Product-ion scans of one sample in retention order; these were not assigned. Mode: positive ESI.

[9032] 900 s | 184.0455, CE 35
     peak_mz          int
     44.0493        0.440
     46.9080        0.420
     71.0377        0.424
     84.0550        0.443
     86.0962        1.000

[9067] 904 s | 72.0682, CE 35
     peak_mz          int
     42.0337        1.000
     43.0415        0.341
     44.0493        0.154
     47.4550        0.022
     50.7256        0.033
     53.0384        0.033
     55.0541        0.742
     56.0493        0.158
     57.0571        0.498
     66.2834        0.024

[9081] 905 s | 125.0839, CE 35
     peak_mz          int
     42.0337        1.000
     43.0307        0.073
     43.0371        0.382
    125.0837        0.025

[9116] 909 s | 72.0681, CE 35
     peak_mz          int
     42.0337        0.986
     43.0177        0.049
     43.0415        0.306
     44.0493        0.177
     53.0384        0.061
     54.0337        0.022
     55.0541        1.000
     56.0493        0.152
     57.0571        0.664

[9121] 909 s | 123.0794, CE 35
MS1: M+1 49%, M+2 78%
     peak_mz          int
     40.4712        0.079
     40.7031        0.079
     41.0259        0.080
     42.0337        1.000
     43.6228        0.088
     45.6184        0.082
     50.2668        0.078
     50.7250        0.268
     57.2955        0.095
     61.6519        0.080
     78.4778        0.086
     94.2194        0.088
     98.2633        0.076
    104.2349        0.080

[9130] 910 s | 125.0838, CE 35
     peak_mz          int
     42.0337        1.000
     43.0308        0.060
     43.0371        0.430
     83.0602        0.029
    125.0837        0.042

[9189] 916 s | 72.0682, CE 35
     peak_mz          int
     42.0337        1.000
     43.0177        0.041
     43.0415        0.247
     44.0494        0.265
     48.8665        0.028
     50.3055        0.029
     50.7248        0.055
     53.0385        0.042
     53.9684        0.031
     55.0540        0.982
     56.0493        0.180
     56.2500        0.028
     56.9997        0.039
     57.0571        0.706

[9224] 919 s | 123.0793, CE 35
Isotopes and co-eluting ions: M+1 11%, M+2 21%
     peak_mz          int
     41.0259        0.128
     42.0337        1.000
     82.0523        0.218
    123.0791        0.106

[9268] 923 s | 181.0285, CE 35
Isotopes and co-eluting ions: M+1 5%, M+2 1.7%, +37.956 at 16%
     peak_mz          int
     61.0072        0.772
     99.0548        1.000
     99.8836        0.597
    117.1259        0.793
    161.0435        0.683

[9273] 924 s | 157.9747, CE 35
     peak_mz          int
     40.0279        0.792
     51.0523        1.000
     54.9705        0.805
    156.0558        0.852

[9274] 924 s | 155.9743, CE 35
     peak_mz          int
     58.4851        0.518
     58.5889        0.481
     66.7306        0.473
     91.3903        0.480
    112.0225        0.483
    115.2400        0.495
    139.4488        0.483
    149.5863        0.675
    149.5938        0.660
    149.6015        0.748
    149.6095        1.000
    149.6183        0.536
    149.6258        0.723
    149.6339        0.616

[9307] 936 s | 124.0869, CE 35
     peak_mz          int
     41.6034        0.759
     41.7202        0.782
     45.4511        0.696
     45.6047        0.729
     48.4153        0.795
     50.7266        0.809
     69.1300        0.872
     70.5721        0.839
     78.3913        0.795
     91.5890        1.000

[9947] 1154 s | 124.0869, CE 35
     peak_mz          int
     40.9700        0.802
     71.9010        0.855
    111.8299        1.000

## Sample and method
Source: Homo sapiens
Instrument: Thermo Orbitrap Fusion Lumos Tribrid
Study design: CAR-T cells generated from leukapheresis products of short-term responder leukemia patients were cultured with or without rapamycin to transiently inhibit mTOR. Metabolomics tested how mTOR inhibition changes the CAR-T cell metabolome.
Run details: treatment: untreated control; material: CAR-T cells; method: HILIC positive mode; health: leukemia, short-term responder to CD19 CAR T therapy
Project: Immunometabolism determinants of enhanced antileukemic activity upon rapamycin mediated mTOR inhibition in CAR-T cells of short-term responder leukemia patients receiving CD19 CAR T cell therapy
